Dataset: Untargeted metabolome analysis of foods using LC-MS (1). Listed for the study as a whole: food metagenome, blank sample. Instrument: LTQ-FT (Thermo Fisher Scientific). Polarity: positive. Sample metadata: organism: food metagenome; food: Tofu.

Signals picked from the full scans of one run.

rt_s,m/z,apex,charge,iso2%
3934,561.631,2.1e4,-,-
3936,843.093,9.8e4,-,-
3936,943.413,9.7e4,1,14
3936,943.370,6.6e4,-,-
3936,952.393,6.0e4,1,-
3936,934.858,5.5e4,2,-
3936,936.973,5.3e4,-,-
3936,560.319,5.2e4,-,-
3936,675.748,4.7e4,-,-
3936,188.914,4.0e4,-,-
3936,947.528,4.0e4,-,-
3936,839.158,4.0e4,-,-
3936,1381.046,3.9e4,-,-
3936,483.721,3.8e4,-,-
3936,846.068,3.8e4,-,-
3936,613.808,3.7e4,-,-
3936,943.241,3.5e4,2,-
3936,472.026,3.5e4,-,-
3936,613.689,3.3e4,-,-
3936,1343.870,3.2e4,-,-
3936,1353.991,2.9e4,-,-
3936,502.224,2.7e4,-,-
3936,937.964,2.7e4,-,-
3936,943.069,2.2e4,1,56
3936,935.838,2.2e4,2,-
3938,614.738,8.4e4,-,-
3938,964.821,7.8e4,-,-
3938,750.201,7.6e4,-,-
3938,962.240,7.5e4,-,-
3938,967.417,6.7e4,-,-
3938,747.084,6.4e4,-,-
3938,517.715,6.2e4,-,-
3938,959.671,6.1e4,-,-
3938,561.193,5.9e4,-,-
3938,748.639,5.5e4,-,-
3938,613.854,5.2e4,-,-
3938,610.563,5.1e4,-,-
3938,519.210,5.0e4,1,-
3938,961.428,5.0e4,1,-
3938,951.846,4.9e4,2,-
3938,952.373,4.6e4,1,-
3938,926.280,4.5e4,-,-
3938,563.833,4.4e4,-,-
3938,926.348,4.2e4,-,-
3938,847.065,4.1e4,-,-
3938,673.218,3.9e4,-,-
3938,961.368,3.9e4,-,-
3938,965.519,3.6e4,-,-
3938,615.791,3.5e4,-,-
3938,479.848,3.4e4,-,-
3938,943.918,3.4e4,2,-
3938,943.808,3.3e4,2,-
3938,841.120,3.3e4,-,-
3938,482.099,3.1e4,-,-
3938,951.191,3.1e4,-,-
3938,671.959,3.1e4,-,-
3938,935.800,3.0e4,-,-
3938,943.829,3.0e4,2,-
3938,943.862,2.9e4,2,-
3938,943.940,2.9e4,3,-
3938,483.071,2.7e4,-,-
3938,944.111,2.7e4,-,-
3938,944.015,2.7e4,3,-
3938,1235.664,2.6e4,1,-
3938,560.755,2.5e4,-,-
3938,943.871,2.4e4,3,-
3938,450.504,2.3e4,-,-
3938,944.037,2.2e4,3,-
3940,941.523,9.2e4,-,-
3940,613.835,8.9e4,-,-
3940,690.557,8.5e4,-,-
3940,562.950,8.1e4,-,-
3940,612.643,7.7e4,-,-
3940,789.207,6.7e4,-,-
3940,562.070,6.4e4,-,-
3940,677.020,5.9e4,-,-
3940,950.172,5.7e4,-,-
3940,552.453,5.4e4,-,-
3940,516.970,5.1e4,-,-
3940,394.613,4.4e4,-,-
3940,481.132,4.3e4,-,-
3940,424.966,4.3e4,-,-
3940,943.732,4.1e4,1,-
3940,674.480,3.8e4,-,-
3940,940.527,3.5e4,-,-
3940,944.665,3.4e4,1,-
3940,845.074,3.4e4,-,-
3940,1348.910,3.4e4,-,-
3940,943.786,3.4e4,2,-
3940,460.380,3.3e4,-,-
3940,920.744,3.3e4,-,-
3940,943.797,3.3e4,2,-
3940,943.209,3.1e4,2,-
3940,943.840,3.0e4,2,-
3940,559.447,3.0e4,-,-
3940,751.769,2.9e4,-,-
3940,943.112,2.9e4,1,41
3940,939.530,2.7e4,-,-
3940,480.489,2.7e4,-,-
3940,943.883,2.6e4,3,-
